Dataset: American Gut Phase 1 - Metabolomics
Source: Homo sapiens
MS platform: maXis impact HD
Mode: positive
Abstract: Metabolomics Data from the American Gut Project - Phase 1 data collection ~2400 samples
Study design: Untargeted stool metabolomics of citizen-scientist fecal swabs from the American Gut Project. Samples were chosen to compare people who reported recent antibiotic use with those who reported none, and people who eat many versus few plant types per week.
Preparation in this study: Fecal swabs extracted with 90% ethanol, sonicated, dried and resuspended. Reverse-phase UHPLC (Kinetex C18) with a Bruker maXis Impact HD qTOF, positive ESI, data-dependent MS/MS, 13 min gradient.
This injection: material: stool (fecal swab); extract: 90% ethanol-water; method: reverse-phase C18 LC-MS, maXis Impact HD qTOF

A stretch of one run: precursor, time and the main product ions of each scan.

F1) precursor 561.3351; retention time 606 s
Product m/z, int
561.3278, 100.0
559.3805, 60.6
559.5124, 18.5
310.3100, 7.1
148.0115, 6.5
515.3178, 6.5
503.3080, 6.3
559.4666, 6.3
87.0566, 5.8
226.9464, 5.8

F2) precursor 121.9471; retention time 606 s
Product m/z, int
82.0609, 100.0
107.0460, 72.7

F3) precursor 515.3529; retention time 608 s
Product m/z, int
515.3547, 100.0
512.6245, 7.0
453.4340, 6.4
512.2740, 6.2
513.5047, 6.2
469.3181, 5.8
276.0366, 5.6
158.9664, 5.3
190.0160, 5.3
236.0600, 5.3

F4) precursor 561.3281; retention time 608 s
Product m/z, int
559.3812, 100.0
561.3256, 98.0
559.5289, 22.1
419.1943, 7.3
284.2958, 6.3
558.4426, 5.9
95.0866, 5.6
515.3084, 5.6
395.0682, 5.3
310.3135, 5.1

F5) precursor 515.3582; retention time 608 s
Product m/z, int
162.9992, 100.0
255.1236, 92.7
277.2178, 85.4
344.9912, 80.5
262.1607, 78.1
373.1447, 78.1
452.1232, 73.2
132.9884, 70.8
512.4242, 68.3
513.2551, 68.3

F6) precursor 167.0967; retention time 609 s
Product m/z, int
124.0871, 100.0
125.0861, 30.9
167.0983, 28.2
125.0449, 9.7
86.0429, 7.0
151.0042, 6.4
106.9050, 5.8

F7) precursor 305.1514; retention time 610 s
Product m/z, int
305.1552, 100.0
190.0229, 24.3
303.1446, 23.4
91.0547, 22.8
297.2941, 13.8
212.2331, 13.2
170.0305, 11.4
212.1282, 10.8
90.9760, 8.1
258.0014, 8.1

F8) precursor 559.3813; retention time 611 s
Product m/z, int
559.3768, 100.0
515.3136, 15.6
226.9465, 13.5
557.3646, 8.7
137.0137, 8.0
323.1566, 8.0
530.0111, 8.0
390.9650, 7.8
421.2504, 7.3
371.1474, 6.9

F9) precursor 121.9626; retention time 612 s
Product m/z, int
121.9648, 100.0
80.9390, 1.7

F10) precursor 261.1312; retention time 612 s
Product m/z, int
261.1284, 100.0
90.9746, 6.5
200.1971, 5.6
245.1329, 5.2

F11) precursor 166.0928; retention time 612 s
Product m/z, int
124.0857, 100.0
125.0854, 8.7
83.0608, 6.3
147.0887, 4.8
124.0539, 4.3
124.8311, 4.3

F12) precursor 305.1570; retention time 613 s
Product m/z, int
305.1588, 100.0
91.0553, 10.0
236.9895, 6.7
164.0790, 6.1
168.0441, 5.6
179.1433, 5.4
151.0077, 5.2
138.9046, 4.6
190.0142, 4.4
303.0983, 4.4

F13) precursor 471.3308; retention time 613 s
Product m/z, int
471.3264, 100.0
147.0103, 10.8
468.2780, 10.8
337.0089, 10.3
469.5492, 9.7
204.0330, 8.6
326.9419, 8.6
469.3317, 8.1
233.0268, 7.6
236.0635, 7.6

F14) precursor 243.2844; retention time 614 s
Product m/z, int
85.1023, 100.0
100.1237, 36.8
184.8902, 24.8
239.1031, 22.4
186.0982, 20.8
214.1086, 16.0

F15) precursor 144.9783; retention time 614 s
Product m/z, int
121.9652, 100.0
144.9814, 24.5
131.9600, 14.0

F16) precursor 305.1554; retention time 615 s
Product m/z, int
305.1588, 100.0
212.2364, 13.9
91.0543, 11.8
168.0357, 9.5
303.1123, 7.9
190.0150, 7.0
303.1411, 7.0
189.9959, 6.5
215.0062, 6.5
155.9617, 6.0

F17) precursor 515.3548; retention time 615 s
Product m/z, int
515.3497, 100.0
512.5428, 8.7
245.0431, 7.9
513.1396, 7.9
512.3177, 7.6
348.9128, 6.2
513.5078, 6.2
377.0041, 5.7
457.2727, 5.4
477.0144, 5.4

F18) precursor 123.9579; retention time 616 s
Product m/z, int
83.0594, 100.0
121.9645, 42.6
89.9943, 37.2
82.9402, 30.9
122.0618, 30.9
90.9354, 26.6
96.0464, 23.4
107.0522, 23.4

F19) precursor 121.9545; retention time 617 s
Product m/z, int
80.9396, 100.0

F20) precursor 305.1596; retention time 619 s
Product m/z, int
305.1567, 100.0
190.0197, 17.5
168.0350, 16.0
207.9987, 7.9
203.0782, 6.0
121.1005, 5.8
285.1869, 5.0
303.2326, 5.0
155.9581, 4.4
173.1059, 4.4

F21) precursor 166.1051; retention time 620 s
Product m/z, int
124.0855, 100.0
125.0755, 5.3
83.0622, 4.4

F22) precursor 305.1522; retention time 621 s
Product m/z, int
303.1385, 100.0
170.0267, 58.7
212.2302, 53.6
166.0951, 35.0
201.1232, 33.0
286.9950, 30.9
91.0391, 25.8
122.1639, 17.5

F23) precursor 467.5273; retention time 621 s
Product m/z, int
121.1020, 100.0
328.1382, 77.5
347.2139, 70.0
239.1481, 67.5
397.1593, 67.5
93.0704, 65.0
229.2143, 65.0
242.2854, 65.0
465.0099, 62.5
327.1674, 60.0

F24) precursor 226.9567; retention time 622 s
Product m/z, int
90.9756, 100.0
158.9640, 34.5
184.2080, 14.6
185.0997, 9.6
184.0196, 9.3
110.1020, 7.1
186.0964, 7.1
83.0868, 6.8
167.1416, 5.0
161.0166, 4.5

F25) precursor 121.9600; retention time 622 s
Product m/z, int
83.0622, 100.0
80.9395, 92.0
103.9515, 84.0

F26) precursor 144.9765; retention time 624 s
Product m/z, int
121.9653, 100.0
131.9605, 12.0

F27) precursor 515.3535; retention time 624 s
Product m/z, int
515.3583, 100.0
512.5096, 8.9
461.3708, 8.0
437.7049, 7.7
285.1877, 7.5
303.9568, 7.5
232.0069, 6.8
444.9107, 6.8
380.9058, 6.3
431.2354, 6.3

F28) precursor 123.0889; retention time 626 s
Product m/z, int
123.0902, 100.0
83.0589, 28.1
81.9499, 9.3
105.9575, 9.0

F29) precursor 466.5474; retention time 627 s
Product m/z, int
242.2825, 100.0
464.5187, 51.9
464.1776, 49.4
132.9836, 40.3
187.0170, 40.3
270.9859, 39.0
273.1505, 29.9
464.4111, 28.6
298.1610, 27.3
396.9382, 27.3

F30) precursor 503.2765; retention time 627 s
Product m/z, int
503.2813, 100.0
501.3124, 21.6
500.4926, 14.4
501.4586, 11.0
132.9834, 10.7
342.1754, 8.8
459.2818, 7.5
225.1059, 7.2
457.2709, 7.2
411.2694, 6.9

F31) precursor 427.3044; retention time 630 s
Product m/z, int
427.3028, 100.0
90.9732, 23.6
226.9489, 14.4
219.1378, 7.9
405.9965, 7.7
257.9993, 7.4
303.0948, 6.9
202.1148, 6.7
165.0889, 6.2
360.2173, 5.9

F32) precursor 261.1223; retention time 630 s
Product m/z, int
90.9751, 100.0
204.9887, 80.8
124.9701, 76.9
202.1656, 59.6
181.0044, 53.8
217.1581, 51.9
163.0936, 48.1
137.0596, 40.4
203.1314, 38.5
